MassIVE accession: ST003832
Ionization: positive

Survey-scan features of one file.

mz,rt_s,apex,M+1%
308.105,645,9.2e4,-
382.114,645,8.6e4,-
285.093,645,8.3e4,-
184.084,645,7.8e4,-
386.074,645,7.7e4,-
355.026,645,7.3e4,-
317.047,645,6.8e4,-
246.001,645,6.6e4,-
306.074,645,6.0e4,-
305.108,645,5.6e4,-
383.038,645,5.4e4,-
319.063,645,5.3e4,-
184.087,645,5.0e4,-
178.071,645,5.0e4,-
329.048,645,4.4e4,-
341.011,645,4.2e4,-
301.070,645,4.1e4,-
84.044,646,5.1e5,-
120.066,646,5.0e5,-
232.043,646,4.5e5,9
260.196,646,2.9e5,17
230.027,646,2.5e5,-
281.030,646,2.5e5,-
347.058,646,2.0e5,-
214.032,646,1.7e5,-
388.089,646,1.3e5,-
338.076,646,1.1e5,-
308.072,646,1.0e5,-
223.092,646,9.3e4,-
478.112,646,8.6e4,-
206.066,646,8.4e4,-
289.114,646,7.4e4,-
261.120,646,6.8e4,-
244.066,646,6.6e4,-
386.095,646,6.0e4,-
616.164,646,5.8e4,-
246.985,646,5.7e4,-
390.104,646,5.3e4,-
339.096,646,5.3e4,-
347.101,646,5.3e4,-
